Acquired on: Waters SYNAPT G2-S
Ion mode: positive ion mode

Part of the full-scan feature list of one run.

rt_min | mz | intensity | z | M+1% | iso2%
13.27 | 572.834 | 6.7e2 | - | - | -
13.27 | 771.606 | 5.7e2 | - | - | -
13.27 | 396.873 | 5.4e2 | - | - | -
13.27 | 327.902 | 4.7e2 | - | - | -
13.27 | 239.090 | 4.5e2 | - | - | -
13.27 | 599.843 | 4.5e2 | - | - | -
13.27 | 725.795 | 4.4e2 | - | - | -
13.27 | 683.812 | 4.4e2 | - | - | -
13.27 | 435.166 | 4.3e2 | - | - | -
13.27 | 506.843 | 4.2e2 | - | - | -
13.27 | 829.722 | 3.4e2 | - | - | -
13.33 | 121.040 | 1.7e3 | - | - | -
13.33 | 146.981 | 1.1e3 | - | - | -
13.33 | 195.122 | 8.9e2 | - | - | -
13.33 | 189.114 | 8.8e2 | - | - | -
13.33 | 134.072 | 5.3e2 | - | - | -
13.41 | 133.064 | 1.5e3 | - | - | -
13.41 | 174.090 | 3.1e2 | - | - | -
13.47 | 122.965 | 1.6e3 | - | - | -
13.47 | 154.967 | 7.0e2 | - | - | -
13.47 | 113.940 | 7.0e2 | - | - | -
13.47 | 271.892 | 3.9e2 | - | - | -
13.47 | 177.957 | 3.8e2 | - | - | -
13.47 | 110.977 | 3.5e2 | - | - | -
13.55 | 241.884 | 1.6e3 | - | - | -
13.55 | 225.911 | 9.6e2 | - | - | -
13.55 | 185.884 | 6.4e2 | - | - | -
13.61 | 160.964 | 4.4e2 | - | - | -
13.61 | 115.980 | 3.6e2 | - | - | -
13.61 | 127.980 | 3.1e2 | - | - | -
13.69 | 282.905 | 2.4e2 | - | - | -
13.69 | 104.009 | 2.0e2 | - | - | -
13.74 | 172.977 | 1.7e3 | - | - | -
13.74 | 111.969 | 1.4e3 | - | - | -
13.74 | 219.898 | 7.2e2 | - | - | -
13.74 | 192.921 | 6.2e2 | - | - | -
13.74 | 145.930 | 5.0e2 | - | - | -
13.74 | 217.860 | 4.6e2 | - | - | -
13.74 | 124.977 | 3.8e2 | - | - | -
13.74 | 226.394 | 3.7e2 | - | - | -
13.74 | 258.864 | 3.3e2 | - | - | -
13.74 | 100.933 | 3.3e2 | - | - | -
13.74 | 193.937 | 2.4e2 | - | - | -
13.80 | 131.951 | 1.5e3 | - | - | -
13.80 | 258.886 | 7.4e2 | - | - | -
13.80 | 295.837 | 4.5e2 | - | - | -
13.80 | 187.405 | 4.4e2 | - | - | -
13.80 | 177.967 | 4.1e2 | - | - | -
13.80 | 127.974 | 3.8e2 | - | - | -
13.80 | 389.817 | 3.7e2 | - | - | -
13.80 | 361.820 | 3.2e2 | - | - | -
13.80 | 305.926 | 3.0e2 | - | - | -
13.80 | 240.890 | 2.9e2 | - | - | -
13.80 | 408.785 | 2.7e2 | - | - | -
13.80 | 220.112 | 2.6e2 | - | - | -
13.80 | 440.825 | 2.5e2 | - | - | -
13.80 | 205.414 | 2.4e2 | - | - | -
13.80 | 171.944 | 2.4e2 | - | - | -
13.80 | 115.940 | 2.3e2 | - | - | -
13.80 | 277.872 | 2.2e2 | - | - | -
13.80 | 205.914 | 2.1e2 | - | - | -
13.80 | 239.354 | 1.6e2 | - | - | -
13.80 | 289.907 | 1.4e2 | - | - | -
13.88 | 262.857 | 1.8e3 | - | - | -
13.88 | 392.815 | 6.1e2 | - | - | -
13.88 | 193.931 | 5.2e2 | - | - | -
13.88 | 165.922 | 5.1e2 | - | - | -
13.88 | 138.961 | 5.1e2 | - | - | -
13.88 | 216.932 | 4.8e2 | - | - | -
13.88 | 185.893 | 4.6e2 | - | - | -
13.88 | 280.868 | 4.4e2 | - | - | -
13.88 | 112.979 | 3.8e2 | - | - | -
13.88 | 196.411 | 3.7e2 | - | - | -
13.88 | 402.807 | 3.4e2 | - | - | -
13.88 | 211.927 | 3.3e2 | - | - | -
13.88 | 409.764 | 3.3e2 | - | - | -
13.88 | 233.879 | 2.9e2 | - | - | -
13.88 | 278.342 | 2.6e2 | - | - | -
13.88 | 155.960 | 2.6e2 | - | - | -
13.88 | 257.887 | 2.1e2 | - | - | -
13.88 | 334.860 | 1.8e2 | - | - | -
13.88 | 222.845 | 1.8e2 | - | - | -
13.88 | 219.413 | 1.7e2 | - | - | -
13.93 | 201.887 | 1.4e3 | - | - | -
13.93 | 275.889 | 1.2e3 | - | - | -
13.93 | 218.867 | 8.3e2 | - | - | -
13.93 | 219.930 | 7.4e2 | - | - | -
13.93 | 303.884 | 7.2e2 | - | - | -
13.93 | 348.887 | 6.7e2 | - | - | -
13.93 | 172.862 | 6.6e2 | - | - | -
13.93 | 310.937 | 5.2e2 | - | - | -
13.93 | 347.816 | 4.4e2 | - | - | -
13.93 | 260.860 | 3.1e2 | - | - | -
13.93 | 171.419 | 3.0e2 | - | - | -
13.93 | 260.886 | 2.9e2 | - | - | -
13.93 | 151.944 | 2.8e2 | - | - | -
13.93 | 201.927 | 2.8e2 | - | - | -
13.93 | 131.968 | 2.6e2 | - | - | -
13.93 | 331.844 | 2.1e2 | - | - | -
13.93 | 250.840 | 1.9e2 | - | - | -
